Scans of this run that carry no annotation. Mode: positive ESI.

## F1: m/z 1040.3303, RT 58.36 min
MZ: 281.0164, 282.0367, 355.1000, 429.0333, 430.1519, 431.1439, 503.1351, 504.0967, 505.2286, 965.3597
rel_int: 378, 235, 638, 933, 398, 495, 608, 436, 424, 999

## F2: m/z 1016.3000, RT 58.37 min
MZ: 357.1841, 358.2003, 431.1865, 432.0554, 433.1916, 505.1539, 810.7318, 955.7582, 967.2002, 981.3002
rel_int: 130, 121, 195, 197, 150, 231, 105, 102, 999, 462

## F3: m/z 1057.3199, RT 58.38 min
MZ: 357.0418, 433.3582, 434.3714, 646.6361, 743.4644, 900.6741, 940.2288, 944.0624, 1039.0381, 1039.9945
rel_int: 429, 751, 478, 999, 402, 489, 372, 365, 510, 607

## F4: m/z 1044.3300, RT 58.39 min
MZ: 357.1104, 429.1584, 430.1475, 431.1488, 505.2275, 506.1367, 507.1482, 967.3235, 981.3126, 1025.8496
rel_int: 579, 854, 473, 659, 714, 594, 632, 999, 579, 631

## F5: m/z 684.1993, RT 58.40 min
MZ: 149.0442, 221.0834, 225.0419, 239.0938, 285.0084, 299.0606, 341.0165, 355.0685, 359.0272, 429.0872
rel_int: 328, 371, 330, 184, 219, 171, 647, 607, 999, 359

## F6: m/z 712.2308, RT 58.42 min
MZ: 266.3271, 429.1588, 439.4326, 503.1915, 593.1039, 666.5864, 667.5785, 693.8363, 694.7443, 695.4133
rel_int: 442, 539, 359, 377, 999, 209, 410, 244, 450, 403

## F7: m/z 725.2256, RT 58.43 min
MZ: 95.0850, 120.9656, 146.9810, 164.0072, 184.0732, 542.4915, 579.5306, 600.5633, 601.5110, 605.5474
rel_int: 54, 140, 999, 171, 60, 88, 288, 125, 142, 55

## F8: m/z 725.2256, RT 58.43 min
MZ: 364.2319, 365.2335, 579.6423, 600.5840, 601.5687, 627.6388, 666.5018, 681.5475, 682.5260, 707.5840
rel_int: 233, 97, 118, 224, 999, 130, 107, 298, 135, 103

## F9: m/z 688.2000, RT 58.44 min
MZ: 343.0139, 357.0658, 358.0662, 359.0583, 361.0244, 362.0245, 363.0217, 431.0849, 432.0853, 433.0827
rel_int: 632, 901, 424, 399, 999, 412, 440, 768, 469, 717

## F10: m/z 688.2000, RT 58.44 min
MZ: 342.9945, 343.9977, 357.0481, 358.0716, 359.0555, 429.1038, 430.0984, 431.0959, 432.0761, 433.0540
rel_int: 172, 86, 220, 104, 80, 178, 359, 999, 729, 734

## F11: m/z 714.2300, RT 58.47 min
MZ: 283.2671, 309.2968, 429.1823, 431.1572, 505.2220, 595.2599, 655.5477, 695.9089, 696.8019, 697.4952
rel_int: 999, 260, 220, 507, 175, 457, 279, 318, 823, 433

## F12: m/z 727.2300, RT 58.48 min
MZ: 364.3245, 586.6719, 602.6024, 603.6552, 629.6252, 667.6249, 683.6064, 684.6910, 708.7185, 709.7325
rel_int: 134, 137, 999, 148, 860, 148, 765, 338, 171, 253

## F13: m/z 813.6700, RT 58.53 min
MZ: 184.0123, 185.0031, 185.9894, 628.5599, 629.6540, 752.4489, 753.5853, 754.5713, 794.7134, 795.7306
rel_int: 999, 183, 43, 57, 49, 54, 417, 193, 73, 168

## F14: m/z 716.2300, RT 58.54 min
MZ: 310.2289, 339.3677, 353.3787, 364.2319, 378.3447, 575.7170, 609.3981, 653.6569, 697.7664, 698.7908
rel_int: 266, 318, 175, 372, 999, 328, 327, 393, 463, 909

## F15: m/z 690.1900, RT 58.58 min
MZ: 223.0794, 343.0134, 344.0133, 345.0122, 357.0664, 358.0662, 359.0623, 361.0248, 362.0247, 363.0225
rel_int: 411, 536, 428, 544, 459, 422, 613, 906, 718, 999

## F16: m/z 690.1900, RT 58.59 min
MZ: 344.0490, 345.0123, 357.0964, 358.0696, 359.0989, 431.1307, 432.1288, 433.1222, 434.1050, 435.0855
rel_int: 108, 115, 108, 106, 163, 384, 443, 999, 477, 468

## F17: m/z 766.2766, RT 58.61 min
MZ: 124.9993, 146.9813, 184.0723, 185.0758, 186.0766, 187.0799, 264.2670
rel_int: 34, 20, 999, 259, 203, 29, 44

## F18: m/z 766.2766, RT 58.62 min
MZ: 184.0243, 184.9903, 186.0042, 378.3301, 406.3013, 492.4433, 586.6437, 625.5914, 707.6378, 748.6533
rel_int: 999, 360, 238, 126, 226, 101, 117, 247, 307, 117

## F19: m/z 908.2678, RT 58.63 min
MZ: 104.1065, 225.0399, 281.0494, 285.0083, 299.0611, 303.9839, 305.9785, 341.0171, 355.0675, 359.0262
rel_int: 165, 174, 284, 469, 332, 238, 999, 282, 978, 488

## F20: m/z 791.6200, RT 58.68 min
MZ: 124.9993, 184.0724, 185.0762, 186.0768, 187.0800, 650.5134
rel_int: 35, 999, 304, 213, 24, 21

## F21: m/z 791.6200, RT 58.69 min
MZ: 184.0338, 185.0055, 186.0070, 187.0341, 649.5553, 650.6241, 732.6234, 747.5908, 748.5667, 773.7242
rel_int: 999, 348, 227, 25, 47, 98, 31, 41, 136, 27

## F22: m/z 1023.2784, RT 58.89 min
MZ: 369.2835, 605.8235, 609.1987, 623.6530, 811.8534, 835.8539, 866.6174, 962.8667, 988.0059, 1005.6823
rel_int: 468, 486, 443, 456, 441, 426, 477, 448, 450, 999

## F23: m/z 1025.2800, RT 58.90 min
MZ: 417.3252, 442.5217, 811.8301, 924.7207, 951.5361, 965.9227, 971.6954, 989.9711, 1007.7482, 1025.2769
rel_int: 229, 224, 212, 228, 174, 187, 221, 234, 761, 999

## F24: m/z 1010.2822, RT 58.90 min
MZ: 355.0909, 372.1782, 445.2363, 446.2562, 729.4641, 757.5962, 893.5662, 955.5737, 992.8950, 993.9069
rel_int: 801, 396, 488, 792, 615, 999, 550, 394, 791, 435

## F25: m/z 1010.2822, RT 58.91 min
MZ: 281.0750, 341.0150, 355.1237, 371.1173, 429.1854, 445.0083, 728.6311, 950.0880, 991.9915, 992.9463
rel_int: 626, 740, 999, 902, 502, 430, 997, 379, 522, 435

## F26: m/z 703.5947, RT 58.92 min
MZ: 109.1004, 184.0722, 266.2808, 267.2874, 313.2722, 314.2759, 339.2877, 340.2914, 364.2587, 365.2612
rel_int: 20, 999, 32, 22, 31, 42, 169, 216, 36, 31

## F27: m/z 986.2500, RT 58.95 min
MZ: 269.0368, 281.1546, 341.0570, 343.0983, 357.2318, 371.2208, 372.1923, 373.2204, 447.3127, 448.3344
rel_int: 530, 511, 664, 555, 999, 616, 524, 688, 817, 660

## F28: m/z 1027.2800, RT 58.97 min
MZ: 401.3323, 446.2774, 840.9871, 899.8928, 914.2206, 942.4806, 965.0647, 967.9784, 980.0266, 980.8159
rel_int: 880, 727, 469, 432, 426, 449, 464, 999, 500, 599

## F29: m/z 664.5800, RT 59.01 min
MZ: 288.1630, 341.2821, 342.2612, 343.2607, 552.3670, 607.4592, 608.4481, 629.5652, 646.6346, 647.5893
rel_int: 68, 218, 418, 259, 124, 105, 894, 256, 180, 999

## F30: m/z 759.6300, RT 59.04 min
MZ: 183.9831, 184.8030, 391.3798, 491.3648, 504.1487, 661.6001, 700.6663, 741.6869
rel_int: 999, 57, 23, 22, 23, 122, 30, 178

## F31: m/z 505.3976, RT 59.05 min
MZ: 281.1485, 282.1091, 283.1460, 445.3990, 447.4286, 459.4317, 460.4258, 469.5222, 487.4637, 488.4100
rel_int: 170, 170, 267, 227, 145, 125, 280, 129, 999, 144

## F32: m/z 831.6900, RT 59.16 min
MZ: 184.0351, 355.1055, 446.3413, 447.3625, 771.7250, 772.6096, 773.5908, 787.6583, 788.6697, 813.7590
rel_int: 999, 49, 95, 99, 70, 64, 109, 58, 47, 147

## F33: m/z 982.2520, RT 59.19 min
MZ: 267.0448, 281.0801, 325.0386, 340.9946, 355.0858, 371.1402, 429.1900, 445.0739, 503.1530, 519.1473
rel_int: 214, 596, 143, 410, 999, 752, 584, 844, 167, 210

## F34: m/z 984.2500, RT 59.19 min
MZ: 281.0587, 341.1447, 355.2066, 357.1243, 371.1600, 372.0834, 373.1522, 429.2101, 445.2111, 447.2717
rel_int: 373, 760, 999, 374, 506, 421, 386, 409, 397, 556

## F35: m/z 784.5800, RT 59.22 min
MZ: 601.5903, 642.7023, 643.6569, 724.8022, 725.5897, 726.5400
rel_int: 151, 21, 89, 106, 999, 21

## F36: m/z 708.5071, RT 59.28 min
MZ: 184.0723, 185.0760, 439.2014, 495.2636, 551.3258, 607.3884, 663.4505
rel_int: 100, 25, 50, 670, 999, 567, 116

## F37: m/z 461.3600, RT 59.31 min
MZ: 100.1121, 149.0226, 181.0821, 193.9359, 255.1193, 269.1369, 329.1550, 387.1712, 389.2497, 461.3651
rel_int: 61, 999, 47, 35, 86, 40, 34, 40, 55, 52

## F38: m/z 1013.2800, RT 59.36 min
MZ: 355.2257, 356.2241, 389.3664, 655.6417, 670.8606, 714.2484, 730.6556, 733.7079, 955.2137, 996.1207
rel_int: 627, 395, 978, 448, 368, 488, 329, 556, 367, 999

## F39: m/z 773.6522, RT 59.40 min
MZ: 184.0443, 184.9962, 631.6708, 632.6573, 731.5547, 755.7203
rel_int: 999, 25, 21, 242, 24, 180

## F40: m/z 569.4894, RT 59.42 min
MZ: 211.1410, 215.0777, 267.1352, 285.1722, 303.2149, 506.4315, 509.3042, 513.4333, 524.4951, 551.5049
rel_int: 87, 276, 777, 723, 114, 106, 138, 221, 98, 999

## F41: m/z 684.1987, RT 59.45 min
MZ: 149.0441, 221.0833, 225.0418, 239.0937, 285.0083, 299.0605, 341.0163, 355.0683, 359.0270, 429.0868
rel_int: 295, 362, 319, 176, 227, 169, 629, 579, 999, 338

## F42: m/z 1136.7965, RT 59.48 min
MZ: 632.8075, 650.8126, 730.1899, 810.5753, 1000.7650, 1100.3625, 1101.1066, 1118.7806, 1119.7903, 1128.5670
rel_int: 258, 67, 32, 59, 41, 40, 87, 999, 73, 33

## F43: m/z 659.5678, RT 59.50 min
MZ: 319.1536, 327.2820, 336.1707, 529.4329, 547.3767, 561.4187, 599.5622, 623.5849, 641.5085, 642.5397
rel_int: 78, 74, 305, 73, 118, 109, 153, 111, 999, 213

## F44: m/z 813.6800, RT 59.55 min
MZ: 184.0212, 185.0702, 627.7778, 628.6121, 629.6577, 752.6671, 753.6177, 754.6304, 794.7633, 795.7642
rel_int: 999, 71, 32, 269, 58, 44, 347, 149, 38, 136

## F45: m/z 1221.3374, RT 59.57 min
MZ: 281.0816, 356.1480, 429.1860, 986.6392, 1110.7373, 1117.0905, 1185.1744, 1186.3201, 1202.3054, 1203.4990
rel_int: 159, 491, 178, 161, 169, 241, 218, 999, 155, 343

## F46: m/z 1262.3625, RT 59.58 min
MZ: 274.9630, 495.4715, 751.5732, 769.5604, 937.4517, 954.7297, 957.0801, 1179.1024, 1244.7339, 1245.6963
rel_int: 96, 299, 95, 999, 71, 100, 69, 93, 586, 503

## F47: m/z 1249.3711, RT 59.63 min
MZ: 281.0645, 355.1299, 356.0100, 357.1828, 429.1264, 445.2896, 446.3740, 503.1009, 505.1354, 1187.3599
rel_int: 426, 596, 500, 250, 758, 426, 209, 213, 455, 999

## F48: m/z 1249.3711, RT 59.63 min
MZ: 281.0703, 340.9707, 341.9678, 355.1083, 356.0881, 371.1829, 429.2404, 430.1684, 503.0732, 1186.2296
rel_int: 638, 360, 224, 830, 271, 310, 999, 400, 515, 697

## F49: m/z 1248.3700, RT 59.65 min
MZ: 266.9546, 281.1298, 341.0807, 355.1428, 371.1659, 415.1609, 429.1426, 445.2218, 503.1670, 1185.3969
rel_int: 236, 632, 420, 949, 372, 197, 999, 467, 245, 787

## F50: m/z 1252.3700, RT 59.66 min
MZ: 281.0665, 355.0586, 429.1117, 430.9145, 448.1899, 505.2084, 576.8271, 593.2344, 867.6876, 1189.4204
rel_int: 329, 676, 304, 999, 246, 306, 332, 297, 278, 582

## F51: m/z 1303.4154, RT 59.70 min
MZ: 996.8269, 997.9785, 1003.6990, 1006.7396, 1014.0176, 1070.4882, 1219.4833, 1259.4142, 1263.2458, 1286.8713
rel_int: 999, 311, 151, 124, 164, 136, 195, 96, 111, 213

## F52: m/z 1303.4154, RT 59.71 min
MZ: 720.4985, 841.4752, 942.7727, 970.6257, 978.8846, 995.8729, 996.9315, 1183.2035, 1256.9100, 1285.3998
rel_int: 300, 171, 118, 130, 130, 427, 999, 214, 136, 278

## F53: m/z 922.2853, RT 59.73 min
MZ: 341.0683, 355.0656, 371.0459, 445.0825, 782.6888, 810.6180, 811.6669, 837.6620, 903.8389, 904.7346
rel_int: 314, 492, 461, 623, 508, 245, 533, 999, 252, 586

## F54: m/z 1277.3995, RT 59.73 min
MZ: 445.0827, 810.6667, 897.9482, 950.6155, 970.6559, 1203.7837, 1216.0769, 1218.5479, 1232.8544, 1260.2976
rel_int: 412, 296, 305, 350, 800, 508, 420, 337, 561, 999

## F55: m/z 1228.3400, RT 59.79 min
MZ: 1227.4142, 1228.3743
rel_int: 131, 999

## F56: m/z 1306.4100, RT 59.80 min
MZ: 924.1418, 986.1898, 996.8660, 999.1039, 1048.8767, 1138.4437, 1191.7872, 1241.3840, 1276.7950, 1288.3732
rel_int: 174, 226, 173, 999, 229, 336, 171, 273, 215, 702

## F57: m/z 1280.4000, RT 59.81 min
MZ: 431.1624, 643.3513, 747.5695, 785.2917, 970.9431, 1065.0469, 1117.6458, 1136.1974, 1245.4838, 1272.5262
rel_int: 546, 500, 999, 540, 498, 465, 405, 773, 726, 674

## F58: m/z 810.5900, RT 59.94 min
MZ: 184.0375, 627.6223, 669.6965, 750.8916, 751.6003, 752.3497
rel_int: 57, 196, 26, 114, 999, 48

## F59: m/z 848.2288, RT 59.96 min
MZ: 206.9844, 236.9920, 311.0465, 355.0975, 371.0352, 429.0810, 445.1115, 707.7347, 788.6285, 789.6442
rel_int: 114, 999, 140, 155, 111, 103, 123, 90, 198, 103

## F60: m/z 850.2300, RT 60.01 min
MZ: 163.0601, 184.0723, 223.0627, 237.0781, 238.0787, 239.0747, 311.0972, 313.0927, 355.0678
rel_int: 25, 116, 33, 999, 235, 212, 44, 21, 25

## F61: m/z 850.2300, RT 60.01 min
MZ: 206.9834, 237.0448, 238.0195, 239.0508, 311.1995, 371.2115, 708.5933, 709.7603, 790.6057, 791.6232
rel_int: 129, 999, 323, 372, 110, 113, 136, 291, 293, 119

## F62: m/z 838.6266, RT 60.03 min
MZ: 183.9946, 653.6005, 654.6028, 756.5724, 761.5435, 777.6862, 778.6150, 779.6145, 780.6292, 791.6287
rel_int: 573, 977, 137, 92, 63, 99, 999, 381, 61, 144

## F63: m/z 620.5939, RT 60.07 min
MZ: 426.1847, 427.1387, 557.5236, 560.5495, 562.5152, 575.4594, 584.7059, 585.5437, 602.6115, 603.5040
rel_int: 72, 152, 48, 55, 60, 103, 48, 46, 999, 343

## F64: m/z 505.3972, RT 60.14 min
MZ: 281.1830, 282.1198, 283.0724, 417.1428, 445.4807, 447.4827, 460.3646, 469.4916, 487.5498, 488.4650
rel_int: 122, 148, 284, 335, 210, 124, 319, 186, 999, 228

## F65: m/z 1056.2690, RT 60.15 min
MZ: 281.0333, 340.9779, 355.0915, 356.0717, 371.0029, 371.9918, 429.0696, 430.1093, 445.0414, 446.0693
rel_int: 434, 430, 999, 632, 994, 433, 746, 505, 638, 379

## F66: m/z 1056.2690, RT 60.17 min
MZ: 266.8575, 280.9683, 324.9921, 341.0396, 355.0254, 371.0294, 429.0797, 445.0693, 503.1719, 1037.9583
rel_int: 338, 363, 172, 363, 999, 691, 582, 718, 174, 166

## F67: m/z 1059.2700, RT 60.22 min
MZ: 340.9421, 354.9993, 356.0986, 357.1014, 371.0833, 372.0419, 373.1166, 431.1234, 446.1531, 1040.7986
rel_int: 577, 999, 643, 573, 788, 525, 487, 447, 515, 524

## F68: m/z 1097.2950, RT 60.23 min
MZ: 447.3577, 471.3782, 579.6569, 601.7629, 784.8973, 1038.1426, 1039.0763, 1040.2538, 1080.0740, 1081.1799
rel_int: 227, 203, 180, 214, 201, 298, 212, 319, 999, 254

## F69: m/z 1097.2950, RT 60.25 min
MZ: 814.6141, 1012.7772, 1025.1145, 1035.8262, 1037.7211, 1038.7540, 1039.7496, 1040.8090, 1078.8822, 1079.9456
rel_int: 284, 307, 287, 299, 332, 305, 365, 461, 868, 999

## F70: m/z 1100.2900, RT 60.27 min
MZ: 808.4601, 811.8816, 816.9242, 906.9021, 970.9370, 1037.8252, 1040.1262, 1069.7451, 1082.0200, 1083.0907
rel_int: 206, 415, 211, 203, 271, 253, 748, 328, 999, 686

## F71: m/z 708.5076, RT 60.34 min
MZ: 184.0724, 185.0760, 439.2010, 495.2634, 551.3256, 607.3882, 663.4500
rel_int: 137, 30, 36, 618, 999, 678, 153

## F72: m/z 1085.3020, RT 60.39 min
MZ: 280.9339, 341.0156, 355.0202, 429.0896, 445.1363, 503.0993, 1036.5626, 1037.3011, 1051.2543, 1067.8960
rel_int: 326, 160, 910, 582, 154, 599, 426, 999, 667, 227

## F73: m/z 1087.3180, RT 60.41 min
MZ: 355.1775, 356.1187, 357.1458, 429.1777, 431.1422, 503.2144, 505.1695, 1038.6145, 1039.3861, 1053.1954
rel_int: 398, 403, 441, 267, 202, 243, 284, 301, 999, 823

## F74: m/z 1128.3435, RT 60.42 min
MZ: 355.3808, 430.2156, 800.5441, 821.7808, 872.7336, 924.8246, 1083.6682, 1085.0553, 1093.9053, 1110.9493
rel_int: 436, 665, 485, 362, 454, 338, 446, 459, 377, 999

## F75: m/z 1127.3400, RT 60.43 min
MZ: 822.7083, 835.8828, 871.7312, 980.5909, 1027.9742, 1067.9381, 1083.6949, 1090.7361, 1109.0708, 1109.9641
rel_int: 503, 505, 459, 405, 729, 505, 462, 526, 999, 925

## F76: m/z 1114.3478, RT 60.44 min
MZ: 281.0264, 355.1044, 356.1069, 429.0749, 430.1448, 503.2565, 504.2326, 1038.1703, 1052.4677, 1069.8555
rel_int: 578, 860, 579, 719, 361, 447, 319, 287, 385, 999

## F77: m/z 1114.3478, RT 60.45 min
MZ: 280.9639, 340.9830, 355.0073, 429.0653, 445.0558, 503.1017, 1037.1636, 1051.2367, 1068.6609, 1069.6998
rel_int: 169, 87, 388, 231, 77, 177, 122, 141, 999, 214

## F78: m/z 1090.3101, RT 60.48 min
MZ: 355.0486, 357.1188, 431.1192, 504.1191, 505.1695, 1039.7820, 1040.8190, 1041.4224, 1053.7852, 1055.3397
rel_int: 207, 223, 234, 136, 174, 147, 406, 999, 279, 421

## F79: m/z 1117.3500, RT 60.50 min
MZ: 281.0215, 355.0823, 356.0312, 356.9993, 429.1604, 430.1416, 504.1415, 505.1739, 506.1687, 1040.3843
rel_int: 440, 890, 700, 611, 553, 576, 400, 420, 361, 999

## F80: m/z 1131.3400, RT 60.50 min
MZ: 505.2786, 687.4639, 734.1334, 857.8240, 868.9890, 968.8507, 1072.5482, 1074.2312, 1088.9395, 1098.6453
rel_int: 589, 606, 778, 578, 506, 924, 744, 999, 603, 660

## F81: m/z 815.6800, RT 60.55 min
MZ: 184.0123, 185.0192, 185.9750, 796.7991, 797.7808
rel_int: 999, 167, 36, 112, 125

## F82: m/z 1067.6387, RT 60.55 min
MZ: 787.3276, 843.3909, 899.4531, 955.5151, 1011.5768
rel_int: 179, 880, 999, 939, 165

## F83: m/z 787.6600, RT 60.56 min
MZ: 184.0673, 184.9940, 675.2490, 728.6246, 731.3420, 732.3544, 769.7240
rel_int: 999, 44, 29, 34, 589, 345, 213

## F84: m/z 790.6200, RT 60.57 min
MZ: 183.9881, 184.9865, 186.0260, 605.6106, 606.6383, 649.5601, 731.6438, 734.3123, 747.6239
rel_int: 444, 167, 57, 999, 32, 83, 22, 23, 60

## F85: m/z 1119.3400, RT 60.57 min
MZ: 355.1039, 356.0928, 357.1458, 358.1052, 506.1366, 614.7861, 615.6186, 632.7472, 956.8667, 1056.3138
rel_int: 500, 266, 287, 232, 234, 434, 297, 999, 417, 331

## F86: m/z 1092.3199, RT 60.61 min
MZ: 740.0707, 788.9527
rel_int: 751, 999

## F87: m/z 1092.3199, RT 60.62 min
MZ: 1043.2762, 1053.8739, 1069.6067
rel_int: 999, 957, 734

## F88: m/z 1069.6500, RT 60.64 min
MZ: 788.3307, 789.3337, 843.3912, 844.3932, 845.3962, 900.4550, 901.4584, 956.5182, 957.5214, 1013.5835
rel_int: 124, 155, 69, 519, 880, 416, 999, 255, 973, 168

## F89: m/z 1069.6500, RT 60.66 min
MZ: 956.6221, 957.6102, 1012.9089, 1013.6782, 1014.4658
rel_int: 52, 187, 242, 999, 51

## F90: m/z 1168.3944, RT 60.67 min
MZ: 1013.6903, 1014.7917, 1068.0448, 1068.8396, 1069.7557, 1070.7937, 1095.7987, 1096.8987
rel_int: 58, 22, 24, 244, 999, 302, 104, 67

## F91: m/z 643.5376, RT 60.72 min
MZ: 301.1967, 359.2682, 503.4037, 545.4887, 583.4602, 606.6877, 607.6772, 624.6509, 625.6500, 626.5026
rel_int: 40, 91, 30, 36, 31, 86, 31, 999, 474, 50

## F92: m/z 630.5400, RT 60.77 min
MZ: 191.1210, 193.1018, 301.1449, 355.3197, 356.3197, 357.3126, 525.5532, 553.6406, 611.7222, 612.6905
rel_int: 426, 185, 899, 241, 390, 371, 335, 266, 146, 999

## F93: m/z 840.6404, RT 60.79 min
MZ: 184.0558, 655.6259, 656.5807, 779.7438, 780.7229, 781.7762, 782.6931, 793.6224, 811.0188, 822.8860
rel_int: 511, 999, 36, 47, 202, 71, 30, 40, 24, 38

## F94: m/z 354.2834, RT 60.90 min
MZ: 103.0691, 175.0897, 337.2588
rel_int: 999, 682, 276

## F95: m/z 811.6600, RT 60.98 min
MZ: 184.0592, 627.6745, 628.6677, 630.7112, 631.7466, 649.7975, 750.9590, 751.7091, 752.6326, 793.7418
rel_int: 159, 70, 48, 64, 75, 32, 85, 999, 522, 42

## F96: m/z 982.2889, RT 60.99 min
MZ: 281.0081, 341.0148, 355.0935, 371.1317, 429.1326, 445.1738, 835.7374, 836.8314, 963.9897, 964.9922
rel_int: 176, 278, 361, 291, 257, 254, 999, 920, 182, 135

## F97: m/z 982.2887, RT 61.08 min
MZ: 355.1879, 370.9699, 373.1925, 433.2574, 434.3506, 447.1790, 836.8674, 837.8241, 966.1304, 966.9368
rel_int: 243, 216, 349, 999, 217, 198, 349, 212, 663, 817

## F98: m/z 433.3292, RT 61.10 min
MZ: 85.0646, 127.0576, 141.0304, 275.0866, 289.1536, 293.1605, 307.1630, 320.9089, 322.9145, 415.3878
rel_int: 280, 600, 644, 999, 812, 350, 228, 556, 321, 246

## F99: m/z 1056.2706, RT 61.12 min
MZ: 281.0569, 340.9637, 355.0023, 356.0583, 371.1422, 372.1098, 429.1017, 430.1063, 445.1436, 446.0552
rel_int: 367, 494, 999, 532, 897, 613, 659, 371, 815, 528

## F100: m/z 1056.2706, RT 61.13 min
MZ: 267.0380, 281.0779, 325.0311, 341.0671, 355.0668, 371.0531, 429.0839, 445.1119, 503.1545, 519.1794
rel_int: 278, 388, 111, 376, 954, 999, 636, 771, 168, 160

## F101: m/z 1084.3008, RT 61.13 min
MZ: 281.0736, 355.0881, 356.1471, 371.1184, 372.0840, 429.1989, 430.1841, 445.2483, 1025.8269, 1067.0431
rel_int: 443, 359, 368, 999, 318, 349, 351, 320, 286, 427

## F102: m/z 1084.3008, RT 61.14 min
MZ: 281.0911, 340.9452, 355.0881, 371.1230, 429.1077, 445.1343, 1024.1531, 1025.8677, 1027.4100, 1066.0339
rel_int: 400, 517, 922, 736, 669, 999, 286, 286, 279, 559

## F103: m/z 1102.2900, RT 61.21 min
MZ: 505.3684, 809.9294, 835.8162, 861.6555, 909.7863, 941.7552, 1066.7809, 1080.4088, 1084.0631, 1085.3624
rel_int: 525, 737, 663, 708, 602, 482, 788, 658, 999, 541

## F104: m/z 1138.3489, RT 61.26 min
MZ: 809.8267, 853.7347, 965.5686, 1076.1228, 1078.0215, 1079.9742, 1084.0697, 1092.7095, 1120.1354, 1121.1556
rel_int: 322, 332, 352, 341, 549, 367, 322, 344, 999, 487

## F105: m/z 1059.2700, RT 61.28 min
MZ: 341.0149, 355.0384, 356.1296, 371.1161, 372.0734, 373.1617, 431.1758, 445.1661, 446.0641, 447.1754
rel_int: 556, 755, 706, 999, 663, 662, 607, 493, 808, 512

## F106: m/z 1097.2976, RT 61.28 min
MZ: 429.1735, 442.3362, 588.5869, 836.9167, 855.1909, 855.7975, 1021.3514, 1024.7941, 1057.6885, 1079.8914
rel_int: 470, 322, 410, 999, 681, 367, 365, 300, 327, 811

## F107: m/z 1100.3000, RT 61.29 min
MZ: 266.8422, 341.0835, 444.1910, 675.6732, 954.8529, 955.8739, 983.4615, 1042.2413, 1044.6268, 1082.5299
rel_int: 180, 250, 172, 198, 208, 157, 485, 181, 260, 999

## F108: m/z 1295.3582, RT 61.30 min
MZ: 355.1173, 429.1319, 430.3162, 503.0708, 504.3626, 694.6830, 1103.6613, 1238.4221, 1260.5906, 1261.2823
rel_int: 111, 91, 148, 65, 127, 87, 74, 81, 483, 999

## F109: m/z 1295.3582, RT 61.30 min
MZ: 281.2090, 355.1170, 371.1139, 429.1472, 430.1389, 503.2169, 1091.9988, 1092.9908, 1259.3383, 1260.4717
rel_int: 164, 442, 113, 347, 210, 136, 124, 99, 89, 999

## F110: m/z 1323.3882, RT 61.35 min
MZ: 324.9985, 355.1188, 356.1500, 429.0912, 430.0910, 445.1916, 503.1608, 504.1179, 1260.5217, 1261.4822
rel_int: 316, 999, 188, 513, 460, 449, 310, 419, 415, 717

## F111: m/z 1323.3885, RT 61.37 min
MZ: 341.0475, 355.1212, 356.1379, 429.2574, 430.2405, 444.9161, 503.2449, 504.2023, 1259.4948, 1260.4677
rel_int: 659, 900, 589, 999, 520, 315, 625, 716, 584, 680

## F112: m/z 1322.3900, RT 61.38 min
MZ: 281.1030, 341.1238, 355.0725, 371.2902, 429.0830, 445.2094, 503.1055, 577.1797, 1258.7418, 1259.4960
rel_int: 134, 392, 538, 170, 999, 115, 499, 194, 177, 495

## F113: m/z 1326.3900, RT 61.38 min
MZ: 281.1090, 283.0869, 356.0658, 357.2200, 371.2112, 372.0352, 429.1841, 430.1432, 431.1339, 1263.3622
rel_int: 302, 297, 308, 704, 411, 268, 381, 643, 615, 999

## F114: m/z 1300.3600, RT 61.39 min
MZ: 1265.2837
rel_int: 999

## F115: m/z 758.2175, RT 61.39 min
MZ: 149.0443, 221.0835, 225.0420, 281.0501, 299.0607, 341.0167, 344.9751, 355.0687, 359.0273, 415.0352
rel_int: 726, 416, 332, 724, 999, 463, 276, 355, 716, 443

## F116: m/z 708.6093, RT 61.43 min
MZ: 95.9380, 184.0715, 185.0743, 263.1222, 414.0844, 495.2635, 506.3548, 551.3251, 607.3875, 663.4530
rel_int: 46, 141, 52, 49, 48, 676, 46, 999, 454, 80

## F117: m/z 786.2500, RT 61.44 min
MZ: 141.9927, 146.9807, 184.0722, 196.7869, 200.8157, 212.9088, 280.7850, 392.0174, 573.8944, 602.5186
rel_int: 44, 115, 999, 47, 45, 51, 62, 45, 51, 102

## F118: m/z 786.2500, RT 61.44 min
MZ: 184.0180, 503.2263, 602.5972, 644.7374, 667.1387, 725.5619, 726.5703, 727.5551, 767.8010, 768.7692
rel_int: 999, 106, 107, 180, 78, 72, 736, 290, 126, 107

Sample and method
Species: Mus musculus
Instrument: LTQ Orbitrap Velos
Sample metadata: material: lung; time: 1 days; method: lipidomics LC-MS/MS positive mode, LTQ Orbitrap Velos
Title: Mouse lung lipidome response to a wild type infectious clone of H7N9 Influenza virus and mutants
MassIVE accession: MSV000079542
